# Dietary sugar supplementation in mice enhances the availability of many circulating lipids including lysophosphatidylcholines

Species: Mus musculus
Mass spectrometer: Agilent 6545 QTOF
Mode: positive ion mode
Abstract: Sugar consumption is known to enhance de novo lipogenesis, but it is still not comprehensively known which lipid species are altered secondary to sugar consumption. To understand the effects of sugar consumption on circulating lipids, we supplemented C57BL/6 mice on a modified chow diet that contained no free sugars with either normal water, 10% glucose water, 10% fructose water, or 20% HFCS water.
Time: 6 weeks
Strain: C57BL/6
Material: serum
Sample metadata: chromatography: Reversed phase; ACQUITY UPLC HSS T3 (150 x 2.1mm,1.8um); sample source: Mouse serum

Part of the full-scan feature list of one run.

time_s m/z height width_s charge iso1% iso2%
83 385.1 1.4e3 4 - - -
83 176.0 1.3e3 3 - - -
83 184.1 1.2e3 4 - - -
83 341.1 1.1e3 5 - - -
83 167.0 1.1e3 4 - - -
83 180.1 9.2e2 3 - - -
83 392.1 7.2e2 4 - - -
83 583.3 6.5e2 4 - - -
83 406.2 4.4e2 5 - - -
83 237.2 4.2e2 6 - - -
83 223.1 3.9e2 5 - - -
83 260.2 3.5e2 6 - - -
83 450.2 3.1e2 3 - - -
83 244.2 3.0e2 4 - - -
84 613.3 1.5e3 5 1 28 -
84 165.1 1.1e3 5 - - -
84 297.2 1.0e3 4 - - -
84 218.1 1.0e3 4 - - -
84 247.1 9.5e2 3 - - -
84 701.4 6.0e2 4 - - -
84 594.4 5.6e2 4 - - -
84 503.3 4.6e2 7 - - -
84 473.2 3.9e2 3 - - -
84 250.2 3.2e2 6 - - -
84 297.1 1.3e3 5 - - -
84 459.3 8.1e2 7 1 40 -
84 657.4 8.0e2 5 1 31 -
84 249.1 7.2e2 9 - - -
84 168.2 7.2e2 4 - - -
84 511.3 6.1e2 4 - - -
84 555.3 5.3e2 5 - - -
84 462.3 5.1e2 7 - - -
84 209.1 4.5e2 13 - - -
84 638.4 3.8e2 4 - - -
84 211.2 3.3e2 4 - - -
85 423.2 1.0e3 5 - - -
85 195.1 9.4e2 6 - - -
85 177.1 8.6e2 4 - - -
85 206.2 7.4e2 7 - - -
85 362.2 6.0e2 5 - - -
85 341.2 5.7e2 4 - - -
85 227.0 1.7e3 3 - - -
85 183.1 1.5e3 4 - - -
85 176.1 1.3e3 3 - - -
85 429.2 6.7e2 6 - - -
85 225.2 6.6e2 5 - - -
85 467.2 6.2e2 6 - - -
85 162.1 5.3e2 4 - - -
85 430.9 3.8e2 2 - - -
85 238.2 3.5e2 4 - - -
86 335.2 1.5e3 5 - - -
86 379.2 1.3e3 5 - - -
86 415.3 1.1e3 8 1 33 -
86 418.3 7.9e2 7 - - -
86 210.1 5.4e2 9 - - -
86 460.3 4.2e2 5 - - -
86 425.2 3.9e2 6 - - -
86 196.2 3.9e2 5 - - -
86 384.8 1.7e3 4 - - -
86 220.1 8.2e2 6 - - -
86 768.5 7.9e2 2 - - -
86 211.1 6.4e2 3 - - -
86 209.1 5.0e2 10 - - -
86 330.2 3.1e2 4 - - -
87 188.1 1.7e3 9 - - -
87 291.1 1.6e3 4 - - -
87 453.2 1.5e3 4 - - -
87 216.1 1.4e3 3 - - -
87 247.1 1.3e3 3 - - -
87 271.0 8.5e2 4 - - -
87 497.2 7.0e2 5 - - -
87 170.1 6.6e2 4 - - -
87 374.2 5.8e2 7 - - -
87 221.1 5.7e2 7 - - -
87 220.2 3.5e2 4 - - -
87 177.1 1.7e3 4 - - -
87 385.3 9.3e2 3 - - -
87 315.0 8.3e2 2 - - -
87 172.1 6.0e2 10 - - -
87 333.2 5.0e2 6 - - -
87 541.3 4.7e2 3 - - -
87 363.2 4.2e2 4 - - -
87 395.2 3.6e2 5 - - -
87 336.2 2.9e2 4 - - -
88 190.1 1.4e3 4 - - -
88 155.1 1.4e3 3 - - -
88 245.1 1.3e3 4 - - -
88 156.0 1.1e3 6 - - -
88 151.1 7.8e2 9 - - -
88 275.1 7.4e2 3 - - -
88 446.3 6.9e2 4 - - -
88 319.2 6.3e2 3 - - -
88 303.1 5.1e2 2 - - -
88 490.3 4.6e2 7 - - -
88 347.2 4.0e2 5 - - -
88 534.3 3.3e2 2 - - -
88 233.1 1.0e3 2 - - -
88 358.2 8.6e2 5 - - -
88 289.1 8.5e2 4 - - -
88 402.3 8.1e2 7 - - -
88 231.1 6.7e2 4 - - -
88 329.0 5.8e2 2 - - -
88 341.2 4.9e2 8 - - -
89 233.2 8.4e2 2 - - -
89 184.2 7.3e2 6 - - -
89 386.2 4.6e2 2 - - -
89 253.1 5.3e2 8 - - -
89 260.2 4.5e2 6 - - -
89 342.2 3.5e2 4 - - -
89 296.1 3.3e2 10 - - -
89 165.1 2.7e2 3 - - -
90 199.1 4.1e2 4 - - -
90 230.2 7.1e2 9 - - -
90 319.2 4.1e2 4 - - -
91 264.9 7.3e2 5 - - -
91 434.8 5.2e2 9 - - -
91 236.2 1.2e3 3 - - -
92 300.7 8.8e2 4 - - -
92 289.2 6.4e2 6 - - -
92 462.8 5.6e2 9 - - -
92 340.2 9.4e2 4 - - -
92 193.1 6.5e2 4 - - -
92 153.1 5.8e2 8 - - -
92 253.2 5.2e2 4 - - -
92 302.2 4.2e2 3 - - -
92 177.1 4.2e2 4 - - -
92 311.2 3.9e2 4 - - -
93 242.9 9.7e2 16 - - -
93 236.2 8.8e2 3 - - -
93 191.1 5.6e2 3 - - -
93 567.4 4.7e2 2 - - -
93 186.2 4.7e2 12 - - -
93 400.3 4.0e2 10 - - -
93 372.3 3.7e2 2 - - -
93 312.2 2.9e2 3 - - -
93 215.1 1.0e3 3 - - -
93 384.2 6.2e2 6 - - -
93 245.1 5.9e2 7 - - -
93 504.3 3.7e2 4 - - -
94 1051.7 7.9e2 3 1 69 -
94 386.3 4.2e2 2 - - -
94 192.2 3.6e2 6 - - -
94 576.4 3.3e2 4 - - -
94 414.3 3.0e2 3 - - -
94 238.1 9.8e2 2 - - -
94 351.2 8.8e2 5 - - -
94 334.7 5.8e2 4 - - -
94 167.2 4.9e2 9 - - -
94 325.2 2.9e2 4 - - -
95 287.1 1.1e3 5 - - -
95 351.6 1.1e3 4 - - -
95 440.9 9.5e2 14 - - -
95 202.2 6.4e2 7 - - -
95 660.8 4.2e2 4 - - -
95 488.3 3.7e2 5 - - -
95 654.8 3.2e2 6 - - -
95 250.2 2.7e2 5 - - -
95 156.1 1.8e3 7 - - -
95 236.9 5.3e2 9 - - -
95 170.1 4.1e2 6 - - -
95 151.1 4.1e2 9 - - -
95 351.9 3.2e2 5 - - -
96 215.1 8.0e2 5 - - -
96 320.2 6.4e2 5 - - -
96 229.1 3.2e2 5 - - -
96 238.1 1.7e3 2 - - -
96 257.2 7.3e2 4 - - -
96 204.2 5.9e2 4 - - -
96 456.8 4.4e2 10 - - -
96 212.1 4.4e2 5 - - -
96 216.2 3.8e2 6 - - -
96 804.5 3.8e2 22 - - -
96 331.2 3.3e2 5 - - -
96 223.1 3.1e2 4 - - -
96 160.1 3.1e2 5 - - -
96 632.8 3.1e2 7 - - -
97 288.2 5.4e2 3 - - -
97 183.1 3.6e2 4 - - -
97 472.3 2.9e2 6 - - -
97 273.2 1.3e3 8 - - -
97 257.1 9.9e2 6 - - -
97 345.2 9.4e2 3 - - -
97 184.2 9.4e2 12 - - -
97 309.2 8.3e2 2 - - -
97 197.1 8.3e2 5 - - -
97 616.8 7.8e2 15 - - -
97 237.1 6.8e2 6 - - -
97 638.8 4.8e2 14 - - -
97 267.2 3.4e2 4 - - -
98 251.1 9.8e2 8 - - -
98 159.1 7.7e2 8 - - -
98 212.2 6.4e2 6 - - -
98 151.1 5.8e2 2 - - -
98 179.1 4.9e2 11 - - -
98 670.4 3.7e2 5 - - -
98 237.1 3.1e2 5 - - -
98 700.4 2.9e2 4 - - -
98 251.2 4.3e2 3 - - -
98 323.2 3.8e2 3 - - -
98 206.2 3.3e2 4 - - -
98 219.1 3.1e2 2 - - -
99 297.2 8.9e2 6 - - -
99 265.1 4.1e2 6 - - -
99 848.5 3.4e2 9 - - -
99 165.1 3.3e2 6 - - -
99 345.2 9.9e2 3 - - -
99 181.2 4.2e2 14 - - -
99 610.8 3.7e2 9 - - -
100 211.1 9.5e2 8 - - -
100 175.1 3.5e2 6 - - -
100 412.9 3.2e2 3 - - -
100 282.3 2.9e2 4 - - -
100 716.4 3.3e2 5 - - -
100 329.2 2.9e2 4 - - -
101 748.8 6.8e2 6 - - -
101 193.1 4.9e2 5 - - -
101 814.8 4.3e2 11 - - -
101 990.7 3.4e2 15 - - -
102 792.8 6.1e2 24 - - -
102 462.8 3.6e2 3 - - -
102 892.5 3.2e2 16 - - -
103 222.1 7.6e2 4 - - -
103 760.5 3.6e2 9 - - -
103 221.2 5.3e2 5 - - -
103 248.2 4.0e2 4 - - -
103 236.2 3.9e2 3 - - -
103 278.2 3.6e2 4 - - -
103 231.1 3.5e2 6 - - -
103 1166.7 3.2e2 5 - - -
104 334.3 1.2e3 6 - - -
104 202.2 6.0e2 6 - - -
104 207.1 5.7e2 5 - - -
104 209.2 5.2e2 13 - - -
104 403.2 4.6e2 7 - - -
104 378.3 3.9e2 4 - - -
105 198.2 1.2e3 6 - - -
105 163.1 3.2e2 4 - - -
105 197.2 3.2e2 5 - - -
105 179.1 3.0e2 3 - - -
105 266.2 1.6e3 4 - - -
105 225.1 1.2e3 7 - - -
105 244.2 5.4e2 6 - - -
106 265.1 8.8e2 7 - - -
106 445.6 4.5e2 10 - - -
106 246.2 3.5e2 2 - - -
106 668.0 3.2e2 3 - - -
106 208.2 7.9e2 5 - - -
106 227.2 7.1e2 6 - - -
107 180.2 3.0e2 2 - - -
107 449.1 9.8e2 7 - - -
107 293.2 3.3e2 4 - - -
108 184.2 1.2e3 6 - - -
108 466.2 7.7e2 8 - - -
108 214.2 4.6e2 6 - - -
108 243.2 3.4e2 3 - - -
108 473.1 4.7e2 8 - - -
108 279.2 4.0e2 3 - - -
108 390.9 3.6e2 10 - - -
108 315.2 3.0e2 5 - - -
109 171.1 1.0e3 5 - - -
109 550.9 1.7e3 193 - - -
109 748.8 1.2e3 29 - - -
109 214.9 3.5e2 4 - - -
110 583.9 1.7e3 7 - - -
110 456.3 6.0e2 9 - - -
110 412.9 3.5e2 7 - - -
110 179.1 5.3e2 5 - - -
110 360.3 4.1e2 6 - - -
111 389.6 4.1e2 4 - - -
111 274.2 1.5e3 5 - - -
111 161.1 5.1e2 12 - - -
112 257.2 1.1e3 4 - - -
112 253.2 3.5e2 7 - - -
112 538.3 3.4e2 5 - - -
112 347.2 1.1e3 5 1 35 -
112 175.1 6.5e2 7 - - -
112 240.2 4.4e2 4 - - -
112 279.2 4.3e2 7 - - -
112 760.5 3.3e2 8 - - -
113 239.2 1.5e3 5 - - -
113 211.2 7.3e2 6 - - -
113 221.2 4.2e2 7 - - -
113 223.2 3.4e2 6 - - -
113 880.8 3.2e2 10 - - -
113 228.2 1.6e3 8 1 21 -
113 357.2 7.4e2 4 - - -
113 398.3 6.7e2 7 - - -
113 357.7 3.9e2 3 - - -
114 200.2 1.1e3 4 - - -
114 209.2 3.7e2 8 - - -
114 716.4 2.8e2 6 - - -
114 373.2 7.1e2 5 - - -
114 236.2 4.3e2 4 - - -
114 166.1 4.2e2 2 - - -
114 446.1 3.6e2 2 - - -
115 368.3 1.0e3 11 - - -
115 292.3 2.8e2 4 - - -
115 425.3 7.9e2 7 - - -
115 514.4 5.4e2 10 - - -
115 660.4 5.2e2 4 - - -
116 351.2 8.1e2 6 - - -
116 447.3 5.2e2 12 - - -
116 193.2 5.2e2 4 - - -
117 163.1 8.0e2 6 - - -
117 467.3 3.9e2 4 - - -
118 246.2 1.3e3 6 - - -
118 477.3 8.1e2 9 - - -
118 622.4 6.5e2 5 - - -
118 157.1 4.2e2 8 - - -
118 505.3 1.6e3 7 1 31 -
118 446.3 1.5e3 10 - - -
118 433.2 1.2e3 10 - - -
118 185.1 7.9e2 7 - - -
118 219.2 7.8e2 6 - - -
119 462.3 3.3e2 7 - - -
119 203.1 8.7e2 9 - - -
119 219.1 4.2e2 8 - - -
119 527.3 3.6e2 5 - - -
120 508.2 7.8e2 7 - - -
120 445.2 5.9e2 8 - - -
120 533.3 4.9e2 7 - - -
120 233.1 4.0e2 4 - - -
120 193.1 9.6e2 6 - - -
120 812.3 8.5e2 7 1 54 -
120 793.4 7.5e2 6 - - -
120 189.1 6.4e2 8 - - -
120 201.1 3.1e2 5 - - -
121 159.1 1.0e3 7 - - -
121 264.1 4.6e2 8 - - -
121 342.3 4.3e2 6 - - -
121 461.3 1.7e3 9 - - -
121 418.2 5.0e2 10 - - -
121 327.2 4.8e2 7 - - -
121 391.2 4.0e2 6 - - -
122 245.2 6.6e2 5 - - -
122 163.1 5.4e2 4 - - -
122 535.3 3.7e2 3 - - -
123 557.3 3.2e2 7 - - -
123 513.3 4.2e2 5 - - -
124 409.3 3.7e2 6 - - -
124 426.3 1.5e3 7 1 27 -
124 309.1 1.0e3 6 - - -
124 456.3 6.3e2 8 - - -
124 491.3 4.9e2 15 - - -
124 469.3 3.7e2 3 - - -
124 848.5 3.2e2 7 - - -
124 251.1 4.2e2 5 - - -
125 876.5 3.7e2 9 - - -
125 483.4 3.4e2 3 - - -
125 353.4 2.9e2 3 - - -
126 303.2 3.2e2 3 - - -
126 253.2 8.5e2 7 - - -
126 267.2 4.9e2 3 - - -
126 254.2 4.2e2 6 - - -
127 386.3 9.3e2 6 - - -
127 572.4 3.5e2 8 - - -
128 832.5 6.0e2 13 - - -
128 415.2 4.1e2 4 - - -
128 282.3 4.0e2 7 - - -
128 1342.7 3.2e2 17 - - -
128 293.2 3.0e2 4 - - -
128 247.2 1.3e3 5 - - -
129 357.2 5.7e2 6 - - -
129 258.2 3.6e2 4 - - -
129 444.3 3.0e2 4 - - -
130 744.5 6.0e2 13 1 68 -
130 610.8 3.0e2 5 - - -
131 588.8 3.2e2 5 - - -
131 700.4 5.9e2 12 - - -
131 560.3 4.1e2 4 - - -
131 804.5 3.5e2 25 - - -
132 237.2 4.0e2 12 - - -
132 390.9 3.2e2 4 - - -
132 788.5 6.2e2 11 - - -
132 630.4 5.8e2 9 - - -
132 251.2 4.7e2 3 - - -
132 385.2 3.5e2 6 - - -
132 446.2 2.8e2 6 - - -
133 514.4 5.2e2 9 - - -
133 368.3 3.2e2 5 - - -
134 245.3 4.5e2 6 - - -
134 255.2 3.7e2 5 - - -
134 172.2 1.2e3 6 - - -
134 485.4 3.4e2 5 - - -
135 515.4 3.7e2 3 - - -
136 484.3 1.3e3 6 - - -
136 502.3 5.9e2 7 - - -
136 440.3 2.8e2 3 - - -
136 269.2 9.8e2 9 - - -
136 317.2 4.0e2 5 - - -
137 946.8 8.9e2 140 - - -
137 415.2 6.8e2 8 - - -
137 656.4 5.9e2 11 - - -
137 389.3 4.6e2 7 - - -
137 432.2 2.7e2 3 - - -
138 612.4 3.8e2 9 - - -
138 240.2 1.4e3 6 - - -
138 344.3 5.3e2 5 - - -
138 389.3 4.8e2 2 - - -
139 499.8 3.3e2 3 - - -
